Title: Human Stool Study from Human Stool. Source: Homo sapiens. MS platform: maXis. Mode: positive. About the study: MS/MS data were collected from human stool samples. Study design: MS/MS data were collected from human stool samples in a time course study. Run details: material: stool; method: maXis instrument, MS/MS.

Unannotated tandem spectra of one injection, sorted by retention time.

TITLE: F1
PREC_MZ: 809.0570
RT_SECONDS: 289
{242.1628, 36}
{255.1726, 35}
{297.7001, 74}
{310.7094, 68}
{311.2107, 78}
{323.7174, 59}
{353.2372, 37}
{353.7398, 37}
{366.2476, 78}
{366.7490, 43}
{379.2554, 99}
{379.7581, 34}
{382.7578, 37}
{392.2641, 45}
{395.7663, 45}
{408.7757, 51}
{421.7857, 45}
{422.2826, 38}
{434.7917, 60}
{435.2932, 64}
{448.3042, 47}
{459.3260, 49}
{459.8199, 43}
{460.8034, 40}
{477.3199, 36}
{490.3339, 41}
{501.8484, 100}
{502.3511, 72}
{503.3389, 41}
{544.3768, 70}
{545.8601, 50}
{558.8728, 34}
{757.5226, 33}
{799.5446, 78}
{800.0521, 53}
{800.5667, 47}
END

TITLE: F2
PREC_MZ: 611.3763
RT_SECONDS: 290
{124.0809, 6}
{142.0934, 4}
{166.0947, 11}
{180.1128, 5}
{343.1824, 13}
{344.1895, 22}
{345.1987, 88}
{346.2028, 19}
{468.2699, 4}
{469.2790, 6}
{470.2893, 85}
{471.2933, 27}
{472.2976, 6}
{486.2858, 75}
{487.2882, 12}
{608.8929, 4}
{609.3592, 10}
{611.3747, 100}
END

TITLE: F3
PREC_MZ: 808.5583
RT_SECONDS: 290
{150.0990, 33}
{255.1730, 41}
{261.1733, 27}
{297.7002, 46}
{310.7090, 53}
{311.2114, 46}
{323.7150, 59}
{324.2209, 27}
{340.2292, 34}
{353.2379, 53}
{353.7376, 27}
{366.2479, 100}
{366.7482, 44}
{379.2572, 66}
{379.7552, 39}
{392.2667, 48}
{408.7749, 30}
{421.7821, 47}
{422.2848, 43}
{434.7934, 79}
{435.2956, 33}
{448.2986, 46}
{477.3203, 30}
{490.3296, 42}
{490.8326, 29}
{501.8492, 83}
{502.3545, 59}
{502.8571, 28}
{503.3379, 36}
{503.8458, 29}
{516.8445, 33}
{544.3791, 49}
{544.8840, 27}
{558.8748, 29}
{799.5489, 74}
{800.0533, 64}
END

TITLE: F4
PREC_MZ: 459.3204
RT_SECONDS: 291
{116.0732, 21}
{120.0920, 27}
{131.0794, 22}
{133.0943, 100}
{136.0837, 22}
{144.0836, 46}
{166.0952, 15}
{177.0612, 16}
{177.1212, 21}
{180.1129, 63}
{181.1146, 25}
{183.0196, 19}
{185.1747, 15}
{199.1092, 18}
{202.0963, 16}
{204.1121, 14}
{205.1100, 17}
{206.1311, 18}
{207.1241, 22}
{213.1710, 14}
{218.1412, 14}
{220.1499, 20}
{252.1163, 13}
{261.1559, 14}
{281.1017, 13}
{284.1576, 14}
{285.1770, 16}
{289.2127, 16}
{294.2089, 14}
{295.1588, 16}
{299.8492, 15}
{306.1640, 13}
{316.1677, 14}
{335.1455, 24}
{442.2903, 13}
{457.2675, 14}
END

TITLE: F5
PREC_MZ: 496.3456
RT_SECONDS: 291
{120.0871, 7}
{122.0644, 4}
{145.1062, 4}
{148.0841, 9}
{157.9861, 4}
{159.1075, 5}
{162.0995, 6}
{180.1107, 10}
{203.0951, 6}
{206.0916, 9}
{207.0940, 5}
{221.1364, 4}
{229.1232, 5}
{235.0962, 5}
{260.1031, 6}
{271.0888, 4}
{284.1591, 7}
{293.1761, 4}
{334.1637, 5}
{354.1426, 9}
{371.1615, 4}
{396.3362, 5}
{405.1650, 5}
{429.1854, 7}
{493.2708, 4}
{494.2960, 100}
{494.3619, 7}
{494.7995, 55}
END

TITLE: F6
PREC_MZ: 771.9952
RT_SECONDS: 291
{153.0605, 5}
{155.0786, 5}
{173.0923, 5}
{195.0295, 4}
{199.1964, 4}
{203.1149, 4}
{249.1362, 4}
{255.1756, 4}
{308.6966, 5}
{309.1960, 4}
{310.7098, 4}
{321.6941, 7}
{342.2121, 4}
{347.7290, 4}
{377.2482, 9}
{398.2536, 5}
{419.1489, 4}
{422.2996, 5}
{428.2435, 4}
{436.9672, 4}
{457.3053, 6}
{459.2964, 6}
{464.3167, 5}
{488.3145, 4}
{500.3371, 4}
{542.3547, 4}
{603.9379, 4}
{615.5957, 4}
{682.4816, 5}
{755.0217, 7}
{756.0284, 4}
{765.0070, 4}
{766.4949, 4}
{769.9621, 4}
{770.3794, 5}
{771.9943, 100}
END

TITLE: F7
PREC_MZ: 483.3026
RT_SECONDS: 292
{102.0711, 12}
{120.0884, 8}
{124.0890, 10}
{126.1009, 9}
{131.0732, 12}
{133.0916, 100}
{144.0825, 36}
{146.1026, 16}
{150.0979, 8}
{155.1054, 9}
{159.1018, 9}
{166.0975, 21}
{177.1199, 63}
{178.1260, 9}
{180.1091, 15}
{194.0907, 8}
{198.1306, 10}
{203.1374, 8}
{214.1181, 11}
{221.1484, 18}
{235.1978, 8}
{236.1046, 13}
{243.1278, 13}
{256.1183, 9}
{286.1613, 9}
{309.2082, 11}
{318.1629, 9}
{326.1339, 11}
{338.1443, 10}
{361.2155, 8}
{463.2669, 9}
{480.2590, 9}
{481.2855, 22}
END

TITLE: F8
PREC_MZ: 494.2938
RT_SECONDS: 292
{122.0697, 2}
{133.0921, 10}
{143.1215, 2}
{144.0836, 5}
{162.1273, 2}
{166.0967, 3}
{169.1091, 2}
{177.1175, 8}
{180.1110, 4}
{206.0880, 2}
{218.1105, 4}
{234.0860, 4}
{250.1728, 2}
{251.0974, 3}
{258.0788, 2}
{287.1562, 3}
{291.1369, 2}
{304.1313, 2}
{347.1505, 2}
{354.1308, 2}
{369.1585, 3}
{370.1976, 2}
{391.2163, 3}
{395.8862, 2}
{417.1483, 2}
{429.1870, 3}
{436.2479, 2}
{469.2709, 3}
{479.2568, 2}
{491.2819, 10}
{491.7923, 6}
{492.2303, 3}
{492.2868, 5}
{492.7710, 3}
{494.2936, 100}
END

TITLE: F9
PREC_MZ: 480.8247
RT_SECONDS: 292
{102.0721, 14}
{120.0877, 35}
{122.0709, 14}
{133.0925, 100}
{138.0992, 17}
{144.0825, 33}
{155.0861, 14}
{155.1055, 13}
{166.0962, 21}
{170.1267, 18}
{173.1397, 13}
{175.1032, 12}
{177.1210, 47}
{178.1306, 12}
{180.1122, 18}
{188.1109, 13}
{221.1479, 17}
{230.0860, 12}
{236.1608, 13}
{260.1520, 13}
{292.1248, 13}
{296.1214, 15}
{296.1796, 13}
{307.2168, 12}
{315.1765, 12}
{318.1665, 14}
{322.2036, 14}
{324.1218, 14}
{326.1393, 17}
{335.1756, 18}
{338.1436, 21}
{345.1964, 13}
{350.1596, 13}
{391.2124, 13}
{435.2428, 13}
{437.2571, 15}
END

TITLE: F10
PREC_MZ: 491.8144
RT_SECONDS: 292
{120.0883, 25}
{126.0995, 22}
{133.0906, 100}
{134.0950, 25}
{144.0841, 62}
{156.0839, 25}
{159.1071, 23}
{162.1053, 26}
{166.0957, 41}
{168.1067, 24}
{177.1185, 100}
{178.1225, 34}
{180.1103, 48}
{186.0702, 24}
{187.1503, 28}
{204.1210, 27}
{209.1040, 32}
{221.1443, 45}
{232.1394, 25}
{233.0807, 32}
{233.1718, 41}
{240.1303, 28}
{263.1483, 26}
{321.1347, 24}
{331.1901, 30}
{349.1226, 24}
{349.2021, 22}
{381.2167, 23}
{469.7709, 31}
END

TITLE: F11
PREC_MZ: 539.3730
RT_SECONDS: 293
{112.0805, 50}
{131.0911, 33}
{136.0814, 33}
{150.0979, 52}
{157.1083, 32}
{164.1141, 43}
{176.1170, 30}
{180.1110, 42}
{190.1303, 34}
{202.1294, 34}
{242.1641, 70}
{255.1711, 66}
{261.1729, 44}
{268.1792, 66}
{287.1896, 34}
{310.7104, 100}
{318.8834, 44}
{323.7168, 70}
{324.2179, 42}
{327.2231, 46}
{336.7252, 38}
{337.7316, 30}
{355.9075, 39}
{363.2560, 63}
{364.2466, 81}
{366.7462, 31}
{379.2535, 50}
{379.7556, 37}
{391.9402, 83}
{392.2704, 45}
{392.7612, 38}
{392.9298, 35}
{401.2711, 80}
{405.2779, 41}
{434.7902, 30}
{537.3088, 41}
END

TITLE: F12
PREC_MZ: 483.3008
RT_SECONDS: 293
{102.0704, 25}
{110.0672, 14}
{120.0877, 22}
{133.0918, 100}
{134.0940, 14}
{137.0643, 20}
{144.0851, 27}
{146.1114, 18}
{150.0932, 15}
{155.1059, 15}
{166.0924, 23}
{169.1153, 25}
{170.1249, 16}
{175.1016, 14}
{177.1189, 71}
{180.1085, 40}
{206.0970, 19}
{221.1486, 35}
{231.1629, 14}
{243.1644, 15}
{245.1126, 14}
{248.0987, 15}
{254.1352, 14}
{266.1188, 17}
{292.1341, 15}
{308.1230, 18}
{316.1672, 14}
{317.7130, 14}
{335.8748, 17}
{345.2116, 15}
{345.8421, 15}
{360.1884, 16}
{463.2791, 22}
{464.2446, 21}
{466.2106, 28}
{481.2855, 43}
END

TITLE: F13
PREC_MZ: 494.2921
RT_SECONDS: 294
{130.0964, 4}
{133.0903, 14}
{144.0890, 8}
{148.0801, 4}
{166.0920, 6}
{168.1057, 4}
{175.1351, 3}
{177.1214, 9}
{180.1123, 10}
{187.1512, 4}
{197.1357, 4}
{206.0919, 5}
{215.1509, 5}
{234.1540, 3}
{237.0778, 4}
{243.1469, 4}
{246.0845, 4}
{266.1336, 5}
{277.1286, 3}
{288.1307, 5}
{293.1349, 3}
{299.1002, 4}
{301.1434, 5}
{303.2006, 4}
{349.1970, 3}
{354.1350, 3}
{368.2596, 4}
{370.1568, 4}
{413.2199, 4}
{469.7693, 4}
{478.3017, 4}
{491.2801, 8}
{491.2866, 8}
{491.7889, 9}
{492.2096, 4}
{494.2918, 100}
END

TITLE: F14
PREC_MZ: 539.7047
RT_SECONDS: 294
{98.0641, 56}
{131.0915, 32}
{138.0991, 36}
{150.0983, 31}
{164.1138, 44}
{190.1302, 40}
{229.1567, 24}
{235.1533, 48}
{242.1633, 62}
{255.1707, 100}
{261.1686, 52}
{268.1805, 51}
{281.1868, 49}
{297.6995, 43}
{299.2072, 25}
{309.8752, 29}
{310.7073, 68}
{318.8821, 52}
{323.7165, 69}
{324.2181, 28}
{327.2213, 32}
{334.8978, 27}
{336.7218, 34}
{355.9078, 41}
{363.2499, 85}
{364.2459, 53}
{364.9095, 24}
{366.2453, 35}
{366.7437, 24}
{373.2506, 28}
{379.2536, 69}
{379.7530, 33}
{391.9409, 62}
{392.2705, 59}
{392.7653, 25}
{401.2683, 52}
END

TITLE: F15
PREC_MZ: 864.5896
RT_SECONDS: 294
{255.1697, 34}
{297.6981, 35}
{310.7052, 70}
{311.2102, 45}
{323.7157, 42}
{327.2221, 22}
{353.2398, 33}
{366.2456, 85}
{366.7455, 39}
{367.2516, 24}
{379.2526, 52}
{392.7646, 30}
{405.2714, 25}
{408.7712, 29}
{421.7847, 34}
{434.7869, 58}
{435.2952, 57}
{447.7961, 47}
{477.8202, 22}
{490.3210, 53}
{490.8286, 36}
{503.3337, 46}
{503.8344, 24}
{517.3408, 22}
{533.3577, 24}
{557.3856, 37}
{557.8846, 67}
{558.8735, 30}
{600.4168, 23}
{601.3961, 25}
{614.9091, 23}
{812.5640, 24}
{855.0842, 100}
{855.5861, 58}
{856.0877, 55}
{856.5732, 23}
END

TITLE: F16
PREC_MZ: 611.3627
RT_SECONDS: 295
{124.0789, 13}
{138.0962, 6}
{142.0907, 6}
{150.0948, 6}
{164.1134, 8}
{166.0912, 10}
{180.1066, 8}
{190.1281, 11}
{242.1599, 8}
{255.1673, 9}
{297.6943, 6}
{310.7017, 8}
{313.1967, 6}
{344.1802, 11}
{345.1920, 100}
{346.1952, 18}
{355.9027, 6}
{366.2370, 9}
{366.7437, 6}
{379.2455, 7}
{392.9265, 7}
{401.2646, 11}
{408.9442, 6}
{409.2762, 6}
{409.9343, 5}
{434.7884, 6}
{437.2932, 14}
{438.2920, 10}
{447.2956, 5}
{470.2807, 93}
{471.2843, 28}
{475.3082, 5}
{486.2729, 67}
{487.2764, 21}
{488.2826, 8}
{611.3624, 97}
END

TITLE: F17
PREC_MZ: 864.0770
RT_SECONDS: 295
{255.1711, 26}
{297.6951, 38}
{310.7049, 55}
{311.2083, 34}
{323.7115, 33}
{340.2206, 50}
{366.2407, 73}
{366.7367, 39}
{379.2467, 53}
{392.2555, 35}
{395.7605, 29}
{421.7724, 36}
{422.2787, 35}
{434.7856, 59}
{435.2902, 24}
{438.2820, 27}
{447.7896, 49}
{460.7976, 24}
{477.3064, 27}
{490.3188, 55}
{490.8191, 28}
{503.3249, 48}
{503.8307, 26}
{514.8469, 55}
{545.8527, 24}
{557.3750, 62}
{557.8799, 45}
{558.8638, 60}
{559.8730, 24}
{599.9017, 24}
{601.8878, 25}
{812.5421, 24}
{813.0529, 38}
{855.0695, 100}
{855.5761, 62}
{856.0743, 37}
END

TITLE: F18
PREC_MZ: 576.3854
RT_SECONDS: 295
{112.0774, 44}
{124.0767, 26}
{131.0910, 33}
{138.0953, 56}
{190.1275, 42}
{197.1335, 26}
{242.1605, 41}
{255.1654, 43}
{268.1743, 30}
{287.1867, 29}
{297.6917, 30}
{310.7017, 78}
{311.2003, 31}
{318.8804, 67}
{323.7131, 70}
{327.2143, 32}
{353.2304, 29}
{355.9007, 41}
{364.2388, 64}
{366.2424, 28}
{366.7401, 26}
{371.9272, 29}
{372.9118, 43}
{379.2486, 68}
{392.2532, 37}
{392.9297, 43}
{400.2722, 62}
{400.9447, 29}
{401.2628, 100}
{401.9353, 32}
{421.7719, 33}
{428.9633, 62}
{429.2915, 29}
{429.9514, 31}
{434.7856, 30}
{438.2906, 46}
END

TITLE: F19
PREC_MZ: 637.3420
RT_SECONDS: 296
{343.1759, 41}
{344.1831, 100}
{345.1861, 21}
{469.2710, 22}
{470.2739, 6}
{512.2541, 16}
{513.2587, 6}
{637.3417, 37}
END

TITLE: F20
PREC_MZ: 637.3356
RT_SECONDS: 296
{343.1721, 37}
{344.1802, 100}
{345.1822, 22}
{469.2657, 16}
{470.2694, 6}
{512.2484, 11}
{637.3347, 30}
END

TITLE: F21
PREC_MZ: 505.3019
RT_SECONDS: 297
{98.0630, 19}
{102.0690, 19}
{112.0772, 20}
{133.0886, 100}
{138.0927, 16}
{144.0814, 29}
{150.0952, 20}
{155.0981, 17}
{166.0915, 36}
{176.1102, 16}
{177.1157, 91}
{180.1033, 24}
{202.1259, 19}
{221.1425, 34}
{242.1566, 18}
{255.1618, 48}
{261.1632, 18}
{268.1724, 29}
{281.1758, 26}
{298.1862, 16}
{310.7004, 25}
{311.1995, 18}
{318.8743, 20}
{323.7064, 43}
{324.2108, 31}
{326.2181, 20}
{326.8842, 31}
{327.2126, 16}
{335.8827, 20}
{354.9065, 31}
{364.2361, 21}
{379.2367, 17}
{379.7469, 18}
{404.2761, 18}
{405.7615, 17}
{434.7737, 24}
END

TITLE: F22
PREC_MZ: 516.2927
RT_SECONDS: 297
{126.0927, 4}
{133.0875, 14}
{144.0769, 5}
{166.0926, 2}
{168.1053, 3}
{177.1160, 7}
{188.1055, 3}
{196.0953, 2}
{210.0849, 3}
{210.1199, 3}
{218.1063, 2}
{221.1384, 2}
{224.1075, 2}
{225.1271, 3}
{226.1213, 6}
{227.1302, 2}
{277.1053, 3}
{294.1649, 3}
{300.1651, 2}
{331.1812, 3}
{338.8629, 2}
{343.1761, 2}
{347.1491, 2}
{367.2244, 3}
{376.8891, 3}
{377.2092, 3}
{388.1934, 2}
{491.2718, 3}
{503.7748, 3}
{513.2806, 7}
{513.7816, 6}
{514.2855, 4}
{516.2924, 100}
END

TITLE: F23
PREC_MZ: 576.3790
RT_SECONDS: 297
{112.0769, 35}
{124.0774, 42}
{131.0895, 31}
{138.0944, 49}
{150.0940, 34}
{164.1110, 37}
{169.1012, 38}
{197.1358, 31}
{235.1460, 36}
{242.1575, 41}
{255.1644, 77}
{268.1731, 38}
{297.6924, 46}
{310.7006, 100}
{311.2012, 50}
{318.8707, 34}
{323.7065, 66}
{327.2101, 51}
{336.7160, 39}
{355.8961, 45}
{364.2313, 44}
{366.2359, 56}
{371.9139, 45}
{372.2438, 44}
{379.2422, 71}
{379.7462, 31}
{392.2495, 40}
{392.9211, 51}
{400.2687, 86}
{400.9319, 38}
{401.2612, 99}
{401.9263, 40}
{428.9548, 52}
{434.7791, 46}
{435.2769, 41}
{438.2802, 62}
END

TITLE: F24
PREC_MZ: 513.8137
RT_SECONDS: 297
{102.0696, 33}
{120.0851, 35}
{124.0789, 42}
{133.0894, 96}
{133.1135, 34}
{143.1172, 27}
{144.0798, 67}
{145.0643, 31}
{155.0984, 29}
{166.0918, 74}
{177.1127, 100}
{180.1038, 32}
{183.1570, 26}
{191.1120, 27}
{210.1193, 25}
{219.0702, 24}
{221.1404, 51}
{225.1323, 25}
{229.1601, 40}
{262.1304, 26}
{287.1434, 23}
{302.8361, 38}
{306.1529, 27}
{331.1143, 25}
{331.1818, 30}
{339.8578, 31}
{349.1606, 23}
{369.1862, 25}
{375.2108, 39}
{376.8865, 31}
{377.2157, 25}
{381.1938, 27}
{389.2066, 25}
{391.2007, 29}
END

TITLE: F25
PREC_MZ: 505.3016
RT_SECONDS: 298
{98.0629, 26}
{102.0710, 24}
{112.0788, 26}
{124.0775, 33}
{133.0878, 100}
{138.0956, 37}
{144.0807, 50}
{150.0956, 28}
{164.1128, 29}
{166.0932, 39}
{176.1137, 27}
{177.1156, 52}
{180.1079, 49}
{182.0878, 30}
{221.1396, 24}
{235.1497, 30}
{236.1593, 24}
{242.1599, 42}
{255.1651, 38}
{268.1711, 42}
{294.1987, 27}
{310.6987, 42}
{311.1985, 31}
{313.1964, 26}
{318.1752, 23}
{318.8760, 49}
{323.7065, 38}
{324.2107, 49}
{327.2095, 40}
{336.7166, 30}
{354.9074, 49}
{355.2332, 37}
{356.2277, 24}
{364.2369, 46}
{392.9127, 26}
{435.2348, 23}
END

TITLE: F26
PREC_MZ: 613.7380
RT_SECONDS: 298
{98.0609, 33}
{138.0943, 58}
{150.0953, 36}
{164.1104, 40}
{176.1082, 31}
{242.1562, 35}
{255.1635, 44}
{268.1704, 42}
{297.6908, 69}
{310.6999, 47}
{323.7078, 70}
{327.2130, 35}
{345.1866, 63}
{346.8895, 37}
{355.8974, 33}
{364.2341, 58}
{366.2342, 37}
{366.7357, 43}
{379.2459, 36}
{379.7445, 33}
{392.9215, 60}
{393.2544, 31}
{401.2604, 80}
{401.9255, 34}
{409.2763, 32}
{410.2638, 34}
{435.2849, 35}
{437.2919, 100}
{438.2855, 74}
{446.9554, 42}
{447.2925, 35}
{465.9775, 42}
{470.2761, 52}
{475.9795, 32}
{486.2680, 46}
{611.3561, 77}
END

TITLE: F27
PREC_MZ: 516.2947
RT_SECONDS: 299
{102.0692, 13}
{124.0805, 8}
{133.0877, 33}
{134.1024, 6}
{136.0810, 6}
{144.0759, 7}
{146.0961, 9}
{166.0888, 5}
{168.1057, 7}
{175.1022, 6}
{177.0528, 9}
{177.1155, 29}
{180.1075, 6}
{200.0726, 6}
{221.1414, 10}
{226.1206, 17}
{239.1420, 5}
{255.1693, 5}
{272.1890, 5}
{303.0906, 6}
{305.1948, 5}
{321.1285, 8}
{330.1533, 6}
{347.1471, 6}
{348.8640, 9}
{357.1925, 13}
{377.1031, 6}
{389.2241, 9}
{439.2027, 5}
{454.2076, 8}
{492.2554, 6}
{513.2815, 12}
{513.7798, 10}
{514.1887, 6}
{514.2863, 8}
{516.2931, 100}
END

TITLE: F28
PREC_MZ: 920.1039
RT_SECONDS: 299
{124.0763, 34}
{150.0948, 53}
{155.0713, 31}
{308.2024, 28}
{310.7028, 31}
{353.2230, 37}
{366.2342, 91}
{379.2427, 60}
{395.7550, 33}
{408.7612, 45}
{421.7706, 43}
{422.2714, 46}
{434.7765, 56}
{448.2842, 33}
{451.8053, 29}
{477.3141, 38}
{490.3211, 38}
{490.8185, 53}
{494.3271, 28}
{503.8239, 41}
{532.8517, 34}
{546.8553, 40}
{570.3804, 60}
{570.8799, 51}
{612.9055, 58}
{613.8987, 30}
{655.9239, 28}
{697.9756, 28}
{868.0872, 36}
{868.5648, 44}
{910.5977, 100}
{911.1025, 89}
{911.6064, 80}
{912.5933, 31}
{918.5275, 40}
{920.1019, 31}
END

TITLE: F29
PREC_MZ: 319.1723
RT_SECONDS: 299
{106.0735, 21}
{108.0475, 30}
{126.0934, 47}
{132.0790, 16}
{133.0663, 23}
{134.0983, 39}
{135.1188, 32}
{136.0787, 22}
{139.0050, 17}
{147.0874, 16}
{157.1077, 23}
{164.0757, 33}
{166.0905, 22}
{169.0761, 23}
{176.0760, 19}
{180.1021, 23}
{194.0832, 28}
{194.1206, 26}
{195.1101, 16}
{195.1278, 19}
{201.1048, 19}
{207.1202, 17}
{211.1245, 57}
{211.1548, 23}
{212.0762, 16}
{225.1398, 20}
{253.1327, 21}
{254.7726, 20}
{261.1417, 17}
{269.1331, 26}
{270.1388, 44}
{271.1483, 44}
{283.1496, 19}
{284.1546, 23}
{285.1651, 100}
{286.1709, 35}
END

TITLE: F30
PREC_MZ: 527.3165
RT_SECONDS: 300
{102.0693, 8}
{120.0825, 5}
{124.0831, 12}
{131.0748, 5}
{133.0884, 100}
{134.0937, 7}
{135.0958, 5}
{144.0795, 27}
{145.0864, 5}
{146.0951, 10}
{150.0590, 7}
{155.1033, 12}
{157.1388, 6}
{164.0752, 6}
{166.0929, 15}
{177.1146, 63}
{178.1205, 7}
{180.1062, 14}
{188.1039, 9}
{199.0978, 5}
{221.1410, 5}
{229.1599, 5}
{265.1696, 6}
{268.1692, 7}
{309.2154, 5}
{331.1797, 7}
{375.2052, 5}
{391.2025, 6}
{403.1924, 5}
{435.2365, 6}
{479.2628, 5}
{481.2676, 7}
{525.3011, 14}
END

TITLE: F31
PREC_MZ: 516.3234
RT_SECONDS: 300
{102.0689, 43}
{111.1046, 7}
{117.0888, 8}
{120.0824, 7}
{121.0997, 11}
{124.0834, 25}
{131.0735, 8}
{133.0880, 100}
{134.0909, 9}
{142.0400, 7}
{142.1253, 7}
{146.0967, 28}
{155.1004, 19}
{168.1064, 16}
{170.0950, 7}
{175.1048, 11}
{177.1156, 66}
{178.1189, 7}
{180.1064, 47}
{197.1331, 8}
{199.1266, 9}
{216.0932, 8}
{221.1387, 7}
{231.1530, 10}
{246.0803, 8}
{277.1313, 8}
{294.1702, 11}
{357.1896, 28}
{358.1844, 17}
{463.1718, 8}
{463.2957, 11}
{512.2569, 7}
{513.2632, 10}
{513.2973, 10}
{513.7828, 9}
{514.2931, 11}
END

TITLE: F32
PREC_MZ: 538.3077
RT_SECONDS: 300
{133.0892, 5}
{144.0788, 5}
{166.0912, 5}
{177.1146, 9}
{180.1049, 3}
{200.1425, 7}
{209.1314, 2}
{235.1501, 3}
{242.1533, 5}
{255.1628, 6}
{268.1748, 4}
{277.0968, 2}
{281.1833, 3}
{287.1808, 4}
{297.6908, 2}
{309.8643, 3}
{310.7013, 4}
{311.2025, 3}
{318.8759, 3}
{319.2077, 3}
{323.7072, 6}
{324.2095, 3}
{355.8993, 6}
{363.2434, 5}
{363.9160, 4}
{364.2382, 7}
{372.9071, 4}
{379.2428, 7}
{379.7478, 4}
{391.9272, 5}
{392.2537, 3}
{401.2590, 4}
{429.9385, 3}
{535.2988, 6}
{535.8038, 6}
{538.3079, 100}
END

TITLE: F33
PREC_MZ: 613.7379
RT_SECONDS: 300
{112.0781, 23}
{138.0941, 34}
{150.0940, 29}
{164.1085, 29}
{242.1584, 34}
{255.1643, 35}
{310.7021, 59}
{311.2048, 25}
{323.7097, 30}
{327.2113, 27}
{345.1893, 43}
{346.1946, 22}
{346.8902, 34}
{353.2251, 23}
{355.8956, 63}
{356.2318, 25}
{364.2364, 34}
{366.2352, 29}
{379.2432, 32}
{392.2544, 29}
{392.9232, 42}
{393.2545, 31}
{401.2550, 63}
{401.9236, 23}
{408.9442, 28}
{409.2700, 33}
{429.9433, 23}
{437.2909, 100}
{437.9608, 30}
{438.2864, 44}
{447.2905, 34}
{465.9790, 36}
{470.2741, 41}
{475.3071, 40}
{486.2684, 70}
{611.3550, 77}
END

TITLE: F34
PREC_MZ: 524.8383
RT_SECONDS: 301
{93.0763, 5}
{102.0688, 10}
{124.0831, 8}
{131.0709, 7}
{133.0881, 100}
{134.0914, 7}
{135.0955, 5}
{144.0793, 31}
{146.0935, 7}
{155.1028, 16}
{159.1015, 6}
{165.0606, 5}
{166.0931, 11}
{168.1046, 8}
{175.0995, 8}
{177.1145, 48}
{177.1410, 7}
{178.1200, 11}
{180.1042, 21}
{185.1265, 7}
{188.1054, 13}
{205.0890, 5}
{221.1426, 17}
{222.1427, 5}
{236.1037, 6}
{240.0959, 5}
{260.1406, 6}
{265.1305, 5}
{265.1696, 7}
{283.1797, 9}
{319.1406, 5}
{331.1745, 5}
{347.1741, 5}
{375.1983, 8}
{507.2955, 9}
{523.2793, 7}
END

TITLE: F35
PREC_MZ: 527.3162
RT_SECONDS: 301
{102.0699, 9}
{104.0575, 7}
{111.0565, 7}
{123.0442, 7}
{133.0883, 100}
{134.0926, 9}
{144.0809, 53}
{150.0621, 9}
{155.1005, 12}
{159.1074, 11}
{166.0946, 40}
{168.0707, 8}
{177.1146, 57}
{180.1061, 16}
{185.1308, 10}
{199.0987, 9}
{221.1463, 14}
{236.0984, 8}
{243.1242, 8}
{258.1273, 7}
{287.1451, 7}
{309.1943, 9}
{319.1727, 7}
{325.1653, 10}
{349.1890, 8}
{393.2164, 11}
{419.2339, 9}
{479.2597, 9}
{481.2698, 8}
{523.2694, 7}
{524.1987, 10}
{525.2995, 37}
END

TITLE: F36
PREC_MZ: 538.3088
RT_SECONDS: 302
{133.0881, 11}
{144.0796, 5}
{164.1109, 5}
{177.1150, 8}
{180.1057, 5}
{200.1422, 10}
{209.1310, 4}
{242.1556, 6}
{255.1646, 11}
{268.1737, 6}
{272.8434, 6}
{281.1825, 4}
{297.6906, 6}
{309.8718, 5}
{310.7000, 12}
{311.2016, 5}
{318.8748, 8}
{319.2101, 4}
{323.7062, 9}
{324.2103, 9}
{327.2101, 5}
{334.8946, 4}
{335.2249, 5}
{336.7185, 5}
{363.2440, 8}
{363.9163, 8}
{364.2360, 10}
{372.9060, 7}
{379.2442, 9}
{391.9360, 6}
{392.2576, 7}
{392.9199, 8}
{401.2594, 5}
{535.3028, 7}
{535.8024, 5}
{538.3068, 100}
END

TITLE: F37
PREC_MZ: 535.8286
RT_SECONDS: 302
{98.0611, 22}
{102.0705, 18}
{112.0767, 18}
{124.0825, 18}
{133.0875, 100}
{144.0805, 44}
{146.0976, 21}
{155.1029, 33}
{163.1179, 17}
{164.1116, 22}
{166.0909, 30}
{177.1155, 72}
{180.1039, 56}
{188.1075, 20}
{197.1323, 20}
{221.1439, 37}
{226.1233, 20}
{240.1085, 27}
{242.1585, 23}
{255.1673, 50}
{261.1603, 27}
{267.1617, 18}
{268.1694, 23}
{287.1796, 23}
{297.6931, 22}
{310.2049, 17}
{310.7013, 32}
{323.7097, 30}
{327.2110, 25}
{336.7145, 18}
{363.2415, 24}
{364.2376, 26}
{372.9053, 22}
{379.2425, 25}
{401.2590, 21}
{421.7648, 18}
END

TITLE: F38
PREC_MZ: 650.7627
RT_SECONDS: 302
{98.0623, 33}
{138.0928, 45}
{150.0947, 38}
{164.1113, 51}
{255.1623, 34}
{297.6935, 33}
{310.6979, 80}
{311.2041, 54}
{318.8779, 44}
{323.7089, 38}
{353.2231, 33}
{355.8986, 42}
{356.2311, 39}
{364.2345, 45}
{366.2360, 36}
{379.2408, 54}
{392.9218, 62}
{393.2589, 46}
{401.2586, 74}
{401.9224, 36}
{421.7668, 39}
{429.9466, 56}
{438.2838, 84}
{445.9607, 36}
{446.2965, 58}
{446.9558, 37}
{447.2850, 31}
{474.3134, 100}
{474.9846, 55}
{475.3110, 54}
{475.9777, 31}
{483.9829, 36}
{484.3144, 36}
{502.9974, 34}
{503.3243, 31}
{512.6650, 31}
END

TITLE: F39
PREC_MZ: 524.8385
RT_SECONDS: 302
{102.0693, 24}
{124.0835, 25}
{133.0880, 100}
{144.0794, 41}
{146.0918, 14}
{153.0779, 11}
{157.1054, 12}
{157.1413, 13}
{166.0905, 32}
{177.1156, 68}
{180.1059, 41}
{181.0497, 13}
{188.1043, 16}
{204.1119, 16}
{213.1651, 12}
{215.1409, 14}
{216.0832, 16}
{218.0743, 11}
{221.1468, 23}
{229.1636, 14}
{259.0870, 14}
{261.1387, 13}
{264.0927, 14}
{268.0939, 14}
{305.1904, 20}
{329.1504, 13}
{338.0684, 14}
{343.1701, 18}
{349.1750, 12}
{363.8734, 11}
{375.1991, 13}
{383.1329, 17}
{435.2309, 15}
{437.2418, 11}
{523.2492, 12}
END

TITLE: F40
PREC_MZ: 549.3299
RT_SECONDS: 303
{102.0694, 34}
{124.0831, 10}
{126.0925, 9}
{131.0732, 7}
{133.0883, 100}
{134.0918, 23}
{135.1022, 14}
{144.0790, 59}
{155.1008, 10}
{159.0969, 7}
{166.0918, 29}
{168.1088, 9}
{177.1159, 89}
{180.1047, 12}
{185.1093, 7}
{188.1066, 22}
{199.0993, 8}
{210.1131, 7}
{221.1447, 29}
{243.1269, 9}
{265.1696, 7}
{291.1663, 8}
{368.2129, 7}
{375.8943, 7}
{377.2277, 9}
{390.7430, 7}
{437.2493, 7}
{479.2558, 8}
{530.2969, 7}
END
